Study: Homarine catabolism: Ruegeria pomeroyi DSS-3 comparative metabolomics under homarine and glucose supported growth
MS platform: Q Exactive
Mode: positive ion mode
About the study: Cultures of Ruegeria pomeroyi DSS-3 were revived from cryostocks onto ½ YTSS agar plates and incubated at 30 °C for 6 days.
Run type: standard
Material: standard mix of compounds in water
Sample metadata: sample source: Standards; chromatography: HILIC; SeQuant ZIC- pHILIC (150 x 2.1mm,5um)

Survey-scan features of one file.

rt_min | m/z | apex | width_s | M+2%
4.95 | 65.0267 | 2.3e4 | 10 | -
4.97 | 87.0559 | 8.7e4 | 36 | -
4.97 | 439.1012 | 6.0e4 | 133 | -
4.97 | 269.2483 | 5.4e4 | 27 | -
4.97 | 96.0812 | 4.1e4 | 32 | -
4.97 | 166.0499 | 3.2e4 | 18 | -
4.97 | 197.1283 | 2.4e4 | 6 | -
4.97 | 123.9331 | 1.8e4 | 11 | -
4.98 | 339.3451 | 1.3e5 | 195 | -
4.98 | 605.4381 | 2.8e4 | 5 | -
4.98 | 131.0816 | 2.6e4 | 12 | -
4.98 | 127.0616 | 2.6e4 | 47 | -
4.98 | 193.1587 | 2.3e4 | 52 | -
4.98 | 130.0612 | 2.1e4 | 10 | -
5.00 | 244.2635 | 4.0e4 | 33 | -
5.00 | 420.3318 | 3.4e4 | 22 | -
5.01 | 110.0716 | 1.4e5 | 12 | -
5.01 | 140.0818 | 1.2e5 | 6 | -
5.01 | 124.0871 | 9.8e4 | 11 | -
5.01 | 122.0715 | 9.1e4 | 6 | -
5.01 | 126.0664 | 9.0e4 | 6 | -
5.01 | 137.0823 | 7.9e4 | 10 | -
5.01 | 128.0820 | 6.8e4 | 10 | -
5.01 | 116.0821 | 4.9e4 | 9 | -
5.01 | 117.0661 | 4.8e4 | 17 | -
5.01 | 136.0870 | 4.6e4 | 7 | -
5.01 | 167.0927 | 3.9e4 | 9 | -
5.01 | 169.1085 | 3.9e4 | 15 | -
5.01 | 89.0351 | 3.1e4 | 10 | -
5.01 | 139.0970 | 3.1e4 | 10 | -
5.01 | 84.0580 | 2.9e4 | 80 | -
5.01 | 195.0879 | 2.6e4 | 22 | -
5.01 | 108.0561 | 2.2e4 | 16 | -
5.01 | 212.0327 | 2.1e4 | 47 | -
5.01 | 147.0764 | 2.0e4 | 16 | -
5.03 | 346.0809 | 3.0e4 | 9 | -
5.04 | 140.1070 | 2.2e4 | 43 | -
5.06 | 69.0454 | 3.2e4 | 85 | -
5.06 | 438.3789 | 2.3e4 | 16 | -
5.08 | 332.1854 | 2.5e4 | 38 | -
5.08 | 155.1179 | 2.4e4 | 10 | -
5.08 | 319.0545 | 2.0e4 | 35 | -
5.08 | 306.1810 | 1.9e4 | 36 | -
5.09 | 224.1642 | 2.7e4 | 18 | -
5.09 | 145.9855 | 2.7e4 | 17 | -
5.09 | 160.0969 | 2.2e4 | 14 | -
5.09 | 166.0645 | 2.1e4 | 45 | -
5.09 | 126.0915 | 2.1e4 | 38 | -
5.11 | 164.1363 | 2.5e4 | 19 | -
5.11 | 202.1437 | 2.5e4 | 11 | -
5.11 | 97.0653 | 2.2e4 | 37 | -
5.11 | 203.1066 | 2.1e4 | 12 | -
5.11 | 125.0963 | 2.1e4 | 25 | -
5.12 | 144.9274 | 5.2e4 | 17 | -
5.12 | 151.0866 | 2.5e4 | 32 | -
5.12 | 218.9365 | 2.1e4 | 36 | -
5.12 | 247.1650 | 2.1e4 | 16 | -
5.12 | 185.1285 | 1.9e4 | 48 | -
5.14 | 152.0473 | 5.2e4 | 116 | -
5.14 | 226.1591 | 5.0e4 | 26 | -
5.14 | 134.0965 | 2.7e4 | 42 | -
5.14 | 610.1837 | 2.3e4 | 8 | -
5.14 | 149.0597 | 2.2e4 | 35 | -
5.14 | 100.0873 | 2.1e4 | 5 | -
5.14 | 67.0298 | 1.8e4 | 38 | -
5.15 | 275.1752 | 2.5e4 | 20 | -
5.15 | 278.2112 | 2.2e4 | 36 | -
5.15 | 258.2793 | 2.0e4 | 18 | -
5.15 | 132.0557 | 2.0e4 | 14 | -
5.15 | 202.2166 | 1.9e4 | 22 | -
5.17 | 532.4390 | 2.3e4 | 22 | -
5.17 | 179.1259 | 2.2e4 | 28 | -
5.17 | 165.0679 | 2.1e4 | 10 | -
5.17 | 98.0605 | 2.1e4 | 34 | -
5.20 | 137.0822 | 5.2e4 | 5 | -
5.20 | 154.0976 | 3.9e4 | 8 | -
5.20 | 155.0928 | 3.3e4 | 9 | -
5.20 | 179.0927 | 2.4e4 | 10 | -
5.20 | 131.0817 | 2.3e4 | 7 | -
5.20 | 163.0978 | 2.2e4 | 8 | -
5.21 | 311.2327 | 2.1e4 | 34 | -
5.23 | 228.2322 | 2.2e4 | 36 | -
5.25 | 133.0635 | 2.5e4 | 11 | -
5.26 | 168.1133 | 1.8e4 | 12 | -
5.28 | 538.1634 | 2.2e4 | 14 | -
5.29 | 144.0767 | 2.1e4 | 13 | -
5.31 | 400.8873 | 3.2e4 | 49 | -
5.37 | 107.9672 | 2.7e4 | 39 | -
5.39 | 236.0728 | 3.1e4 | 48 | -
5.44 | 127.0739 | 5.2e4 | 8 | -
5.47 | 262.1436 | 2.0e4 | 33 | -
5.50 | 78.9563 | 2.5e4 | 49 | -
5.54 | 137.0821 | 7.1e4 | 3 | -
5.54 | 154.0975 | 6.9e4 | 4 | -
5.54 | 156.0768 | 5.3e4 | 4 | -
5.54 | 170.0924 | 5.0e4 | 6 | -
5.54 | 115.0868 | 4.2e4 | 4 | -
5.54 | 139.0977 | 3.9e4 | 7 | -
5.54 | 144.0769 | 3.6e4 | 6 | -
5.54 | 116.0821 | 3.5e4 | 5 | -
5.54 | 168.1131 | 3.4e4 | 5 | -
5.54 | 123.0667 | 3.1e4 | 4 | -
5.54 | 138.1026 | 2.7e4 | 4 | -
5.54 | 85.0402 | 2.7e4 | 11 | -
5.54 | 142.0975 | 2.4e4 | 9 | -
5.54 | 166.0975 | 2.3e4 | 3 | -
5.54 | 103.0506 | 2.3e4 | 9 | -
5.54 | 132.0769 | 1.9e4 | 17 | -
5.57 | 340.3483 | 2.2e4 | 25 | -
5.57 | 162.1107 | 2.0e4 | 25 | -
5.58 | 62.9825 | 6.4e4 | 52 | -
5.58 | 140.9591 | 2.3e4 | 26 | -
5.58 | 152.1070 | 1.9e4 | 22 | -
5.60 | 371.3266 | 2.7e4 | 16 | -
5.60 | 532.4388 | 1.9e4 | 9 | -
5.61 | 316.1882 | 6.6e4 | 47 | -
5.61 | 452.3945 | 1.8e4 | 27 | -
5.63 | 123.0807 | 3.1e4 | 66 | -
5.63 | 316.2846 | 2.6e4 | 19 | -
5.63 | 383.2175 | 2.4e4 | 37 | -
5.63 | 182.1176 | 1.9e4 | 44 | -
5.64 | 278.9030 | 2.7e4 | 11 | -
5.64 | 156.1384 | 2.0e4 | 40 | -
5.66 | 138.4768 | 2.1e4 | 10 | -
5.66 | 262.1244 | 2.1e4 | 9 | -
5.67 | 137.1073 | 3.9e4 | 27 | -
5.67 | 343.1539 | 2.7e4 | 10 | -
5.67 | 199.1693 | 2.5e4 | 11 | -
5.67 | 405.1995 | 2.4e4 | 31 | -
5.67 | 197.1285 | 2.3e4 | 43 | -
5.67 | 141.1386 | 2.2e4 | 11 | -
5.67 | 110.0604 | 1.9e4 | 18 | -
5.67 | 72.0451 | 1.8e4 | 6 | -
5.69 | 90.0555 | 3.5e4 | 7 | -
5.69 | 180.0444 | 2.5e4 | 43 | -
5.71 | 127.0696 | 9.9e4 | 5 | -
5.71 | 65.0267 | 2.3e4 | 6 | -
5.72 | 261.1209 | 1.3e5 | 52 | -
5.72 | 144.9275 | 5.4e4 | 41 | -
5.72 | 244.1908 | 3.2e4 | 11 | -
5.72 | 128.1071 | 2.9e4 | 12 | -
5.72 | 263.0814 | 2.7e4 | 40 | -
5.74 | 166.0863 | 2.7e4 | 27 | -
5.75 | 195.1229 | 4.7e4 | 20 | -
5.75 | 78.0344 | 3.1e4 | 10 | -
5.75 | 142.0864 | 2.2e4 | 17 | -
5.77 | 88.0511 | 1.5e5 | 5 | -
5.77 | 127.0868 | 1.5e5 | 5 | -
5.77 | 111.0920 | 1.2e5 | 5 | -
5.77 | 125.0711 | 1.2e5 | 5 | -
5.77 | 108.0559 | 1.1e5 | 6 | -
5.77 | 103.0870 | 1.1e5 | 4 | -
5.77 | 143.0815 | 1.1e5 | 5 | -
5.77 | 197.1041 | 1.0e5 | 4 | -
5.77 | 111.0556 | 8.7e4 | 6 | -
5.77 | 99.0921 | 8.2e4 | 3 | -
5.77 | 87.0922 | 8.1e4 | 3 | -
5.77 | 69.0454 | 7.8e4 | 3 | -
5.77 | 115.0505 | 6.5e4 | 3 | -
5.77 | 100.0398 | 6.0e4 | 14 | -
5.77 | 109.0763 | 5.8e4 | 8 | -
5.77 | 76.0763 | 2.9e4 | 21 | -
5.77 | 168.1231 | 2.6e4 | 14 | -
5.77 | 335.1576 | 2.4e4 | 6 | -
5.78 | 88.1126 | 4.2e4 | 39 | -
5.78 | 226.8045 | 3.7e4 | 12 | -
5.78 | 180.1017 | 2.8e4 | 8 | -
5.80 | 156.1019 | 4.6e4 | 71 | -
5.80 | 198.1852 | 4.3e4 | 21 | -
5.80 | 107.0706 | 3.1e4 | 17 | -
5.81 | 313.1433 | 6.9e4 | 106 | -
5.83 | 105.0451 | 7.3e4 | 51 | -
5.83 | 187.1440 | 3.7e4 | 8 | -
5.84 | 163.0613 | 6.3e4 | 23 | -
5.84 | 385.0743 | 4.7e4 | 29 | -
5.84 | 235.0805 | 3.8e4 | 11 | -
5.84 | 79.0423 | 2.9e4 | 16 | -
5.87 | 130.1592 | 1.5e5 | 655 | -
5.87 | 72.0815 | 1.4e5 | 33 | -
5.87 | 163.0752 | 5.2e4 | 11 | -
5.87 | 141.0626 | 3.9e4 | 5 | -
5.89 | 229.1989 | 4.0e4 | 15 | -
5.90 | 138.0250 | 9.8e4 | 8 | -
5.90 | 97.0401 | 6.2e4 | 11 | -
5.92 | 82.0531 | 6.6e4 | 18 | -
5.92 | 199.1692 | 4.4e4 | 10 | -
5.93 | 198.1279 | 5.3e4 | 6 | -
5.93 | 190.0498 | 5.1e4 | 12 | -
5.95 | 138.4772 | 7.8e4 | 12 | -
5.97 | 294.2063 | 7.3e4 | 29 | -
5.98 | 94.0455 | 6.7e4 | 29 | -
5.98 | 226.1801 | 5.4e4 | 27 | -
5.98 | 107.0607 | 5.0e4 | 8 | -
6.00 | 78.0345 | 9.7e4 | 20 | -
6.01 | 220.1332 | 9.1e4 | 173 | -
6.03 | 149.0823 | 1.2e5 | 8 | -
6.03 | 150.0662 | 1.1e5 | 23 | -
6.04 | 313.1433 | 6.5e4 | 6 | -
6.04 | 236.0732 | 5.1e4 | 6 | -
6.06 | 96.0449 | 1.5e5 | 20 | -
6.06 | 138.0851 | 1.1e5 | 22 | -
6.06 | 274.2740 | 6.4e4 | 17 | -
6.07 | 212.1434 | 8.3e4 | 25 | -
6.07 | 113.0349 | 4.7e4 | 11 | -
6.09 | 137.6343 | 1.3e5 | 23 | -
6.09 | 93.0578 | 1.2e5 | 14 | -
6.09 | 137.1155 | 7.1e4 | 25 | -
6.11 | 138.4774 | 1.4e5 | 8 | -
6.11 | 126.0405 | 9.5e4 | 6 | -
6.11 | 226.7995 | 8.5e4 | 28 | -
6.11 | 275.1026 | 7.9e4 | 5 | -
6.11 | 197.1063 | 7.1e4 | 11 | -
6.12 | 123.0918 | 1.5e5 | 165 | -
6.12 | 160.0369 | 7.3e4 | 27 | -
6.12 | 170.1176 | 7.0e4 | 65 | -
6.14 | 164.0220 | 1.5e5 | 32 | -
6.14 | 273.1070 | 1.5e5 | 19 | -
6.14 | 230.2478 | 9.6e4 | 28 | -
6.14 | 478.1466 | 8.8e4 | 30 | -
6.14 | 180.1594 | 7.1e4 | 60 | -
6.14 | 79.0423 | 5.0e4 | 11 | -
6.15 | 337.1537 | 1.1e5 | 8 | -
6.15 | 455.1182 | 1.0e5 | 21 | -
6.15 | 149.0515 | 8.8e4 | 21 | -
6.15 | 75.1005 | 7.3e4 | 11 | -
6.15 | 105.0450 | 6.7e4 | 15 | -
6.17 | 463.4004 | 1.1e5 | 25 | -
6.18 | 170.0301 | 8.4e4 | 24 | -
6.18 | 339.2641 | 6.5e4 | 36 | -
6.18 | 226.1801 | 6.2e4 | 16 | -
6.18 | 66.0346 | 4.7e4 | 14 | -
6.20 | 126.4349 | 9.2e4 | 20 | -
6.21 | 125.6992 | 1.0e5 | 16 | -
6.23 | 302.0650 | 5.4e4 | 20 | -
6.23 | 290.2688 | 4.7e4 | 80 | -
6.23 | 88.1126 | 4.5e4 | 19 | -
6.24 | 113.0349 | 3.9e4 | 15 | -
6.26 | 60.0582 | 1.2e5 | 60 | -
6.26 | 128.0730 | 9.8e4 | 27 | -
6.26 | 226.1589 | 6.5e4 | 10 | -
6.26 | 336.3258 | 5.2e4 | 39 | -
6.26 | 618.0926 | 4.7e4 | 17 | -
6.28 | 536.1651 | 7.4e4 | 31 | -
6.28 | 156.1020 | 5.4e4 | 56 | -
6.28 | 234.1853 | 3.9e4 | 17 | -
6.28 | 236.0730 | 3.5e4 | 19 | -
6.29 | 289.0405 | 1.2e5 | 37 | -
6.29 | 313.1757 | 5.8e4 | 21 | -
6.29 | 441.1593 | 2.7e4 | 11 | -
6.31 | 106.0529 | 6.3e4 | 388 | -
6.31 | 235.0805 | 4.7e4 | 23 | -
6.31 | 244.2635 | 4.0e4 | 26 | -
6.31 | 107.0607 | 3.3e4 | 32 | -
6.31 | 180.0445 | 2.3e4 | 8 | -
6.32 | 107.0707 | 3.4e4 | 8 | -
6.32 | 224.1644 | 2.9e4 | 13 | -
6.34 | 162.0088 | 2.0e4 | 13 | -
6.35 | 344.2985 | 2.8e4 | 13 | -
6.35 | 152.0566 | 2.6e4 | 8 | -
6.35 | 160.0970 | 2.0e4 | 9 | -
6.35 | 121.0887 | 2.0e4 | 7 | -
6.37 | 256.2633 | 4.5e4 | 40 | -
6.37 | 136.0216 | 3.5e4 | 59 | -
6.37 | 150.0267 | 3.1e4 | 20 | -
6.37 | 278.2113 | 2.3e4 | 6 | -
6.37 | 305.0145 | 2.1e4 | 7 | -
6.37 | 218.2116 | 2.0e4 | 7 | -
6.38 | 156.0768 | 2.5e4 | 11 | -
6.38 | 152.1069 | 2.4e4 | 9 | -
6.38 | 97.0653 | 2.3e4 | 14 | -
6.38 | 340.3479 | 1.9e4 | 6 | -
6.38 | 610.1833 | 1.9e4 | 6 | -
6.40 | 87.0922 | 1.9e4 | 9 | -
6.42 | 144.1020 | 2.0e4 | 9 | -
6.42 | 120.0560 | 1.9e4 | 10 | -
6.43 | 493.3273 | 3.3e4 | 20 | -
6.43 | 167.1067 | 2.0e4 | 10 | -
6.45 | 262.1047 | 1.5e5 | 14 | -
6.45 | 193.1336 | 3.0e4 | 34 | -
6.45 | 350.3263 | 2.4e4 | 8 | -
6.46 | 151.0865 | 2.5e4 | 16 | -
6.48 | 284.0865 | 4.5e4 | 13 | -
6.48 | 144.9274 | 2.8e4 | 10 | -
6.48 | 420.3318 | 2.4e4 | 19 | -
6.48 | 101.0350 | 2.0e4 | 6 | -
6.48 | 128.1071 | 2.0e4 | 14 | -
6.49 | 128.9535 | 5.4e4 | 10 | -
6.49 | 217.1073 | 2.1e4 | 16 | -
6.51 | 140.0818 | 8.9e4 | 6 | -
6.51 | 250.9878 | 5.2e4 | 19 | -
6.51 | 154.0976 | 3.8e4 | 7 | -
6.51 | 145.0973 | 3.4e4 | 17 | -
6.51 | 137.1074 | 3.3e4 | 27 | -
6.51 | 153.0771 | 2.7e4 | 15 | -
6.51 | 157.0972 | 2.4e4 | 11 | -
6.51 | 130.0611 | 2.3e4 | 7 | -
6.51 | 330.2636 | 2.3e4 | 10 | -
6.51 | 162.1106 | 2.2e4 | 10 | -
6.51 | 170.1287 | 2.1e4 | 15 | -
6.51 | 189.1387 | 2.1e4 | 8 | -
6.51 | 143.1543 | 1.9e4 | 5 | -
6.53 | 165.1468 | 2.8e4 | 14 | -
6.53 | 125.0380 | 2.6e4 | 12 | -
6.53 | 213.0934 | 2.2e4 | 27 | -
6.53 | 134.0965 | 2.0e4 | 8 | -
6.54 | 136.0758 | 3.9e4 | 56 | -
6.54 | 165.0676 | 3.0e4 | 9 | -
6.54 | 98.0968 | 2.1e4 | 9 | -
6.54 | 125.0961 | 1.9e4 | 7 | -
6.56 | 181.0096 | 6.1e4 | 20 | -
6.56 | 116.1073 | 3.3e4 | 60 | -
6.56 | 123.9449 | 2.4e4 | 11 | -
6.56 | 168.1232 | 2.4e4 | 15 | -
6.56 | 85.0515 | 2.1e4 | 14 | -
6.57 | 160.0248 | 6.9e4 | 21 | -
6.57 | 172.0968 | 3.8e4 | 44 | -
6.57 | 137.4634 | 3.8e4 | 5 | -
6.57 | 193.1587 | 2.3e4 | 16 | -
6.57 | 65.0267 | 2.0e4 | 18 | -
6.59 | 147.0805 | 3.4e4 | 57 | -
6.59 | 142.0861 | 3.2e4 | 20 | -
6.59 | 188.1281 | 2.4e4 | 17 | -
6.59 | 370.1156 | 2.3e4 | 14 | -
6.59 | 228.2323 | 2.2e4 | 22 | -
6.59 | 186.2216 | 1.8e4 | 18 | -
6.60 | 105.0451 | 7.9e4 | 29 | -
6.60 | 128.9536 | 6.9e4 | 11 | -
6.60 | 288.2896 | 3.1e4 | 15 | -
6.60 | 222.1125 | 2.6e4 | 17 | -
6.60 | 198.1235 | 2.1e4 | 4 | -
6.60 | 306.1811 | 1.9e4 | 16 | -
6.62 | 162.0138 | 7.1e4 | 25 | -
6.62 | 130.0864 | 5.0e4 | 47 | -
6.62 | 93.0219 | 4.1e4 | 43 | -
6.62 | 142.1226 | 3.6e4 | 45 | -
6.62 | 192.1748 | 3.5e4 | 31 | -
6.62 | 179.0757 | 3.2e4 | 22 | -
6.62 | 367.3321 | 2.7e4 | 6 | -
6.63 | 112.0760 | 3.8e4 | 34 | -
6.63 | 167.1543 | 3.2e4 | 50 | -
6.63 | 109.1016 | 2.9e4 | 27 | -
6.63 | 120.0810 | 1.9e4 | 16 | -
6.65 | 110.0352 | 1.4e5 | 24 | -
6.65 | 170.1176 | 7.6e4 | 111 | -
6.65 | 311.0400 | 6.9e4 | 18 | -
6.65 | 316.1882 | 4.6e4 | 24 | -
6.65 | 307.1513 | 3.5e4 | 13 | -
6.65 | 89.1079 | 3.1e4 | 36 | -
6.65 | 371.3267 | 2.4e4 | 5 | -
6.66 | 315.3005 | 5.9e4 | 60 | -
6.66 | 212.1434 | 4.5e4 | 48 | -
6.66 | 160.0617 | 3.9e4 | 21 | -
6.66 | 316.2846 | 3.6e4 | 16 | -
6.68 | 118.0502 | 1.3e5 | 26 | -
6.68 | 119.0355 | 1.2e5 | 25 | -
6.68 | 563.1292 | 4.2e4 | 33 | -
6.68 | 93.0452 | 3.2e4 | 16 | -
6.68 | 187.1441 | 2.7e4 | 22 | -
6.69 | 374.0236 | 7.8e4 | 20 | -
6.69 | 681.0935 | 5.3e4 | 14 | -
6.69 | 228.0688 | 3.7e4 | 39 | -
6.69 | 474.3803 | 3.1e4 | 25 | -
6.69 | 332.1854 | 3.1e4 | 19 | -
6.69 | 141.1388 | 2.7e4 | 10 | -
6.71 | 659.1127 | 1.4e5 | 21 | -
6.71 | 371.0864 | 1.1e5 | 27 | -
6.71 | 183.1070 | 7.3e4 | 25 | -
6.71 | 201.0577 | 5.9e4 | 18 | -
6.71 | 112.0621 | 3.3e4 | 22 | -
6.71 | 143.1542 | 2.1e4 | 10 | -
6.72 | 176.9998 | 8.2e4 | 18 | -
6.72 | 176.0051 | 4.6e4 | 24 | -
6.72 | 400.2440 | 4.2e4 | 12 | -
6.72 | 544.0752 | 3.0e4 | 29 | -
6.72 | 330.2638 | 2.7e4 | 33 | -
6.74 | 85.0766 | 1.6e5 | 4 | -
6.74 | 151.0973 | 1.5e5 | 5 | -
6.74 | 88.0511 | 1.5e5 | 5 | -
6.74 | 145.0972 | 1.4e5 | 4 | -
6.74 | 122.0715 | 1.4e5 | 4 | -
6.74 | 84.0562 | 1.2e5 | 4 | -
6.74 | 125.0824 | 1.1e5 | 7 | -
6.74 | 89.0351 | 1.1e5 | 6 | -
6.74 | 126.1028 | 1.1e5 | 5 | -
6.74 | 195.0989 | 1.1e5 | 25 | -
6.74 | 129.0660 | 9.4e4 | 5 | -
6.74 | 127.0866 | 9.2e4 | 5 | -
6.74 | 159.0763 | 8.8e4 | 4 | -
6.74 | 195.0878 | 8.2e4 | 5 | -
6.74 | 143.0816 | 8.0e4 | 7 | -
6.74 | 154.0724 | 7.5e4 | 6 | -
6.74 | 111.0920 | 7.2e4 | 10 | -
6.74 | 165.0675 | 6.9e4 | 7 | -
6.74 | 100.0873 | 6.5e4 | 4 | -
6.74 | 109.0763 | 6.4e4 | 7 | -
6.74 | 168.0880 | 5.9e4 | 19 | -
6.74 | 90.0555 | 5.7e4 | 7 | -
6.74 | 141.0509 | 5.3e4 | 8 | -
6.74 | 127.0503 | 5.2e4 | 6 | -
6.74 | 99.0921 | 4.9e4 | 11 | -
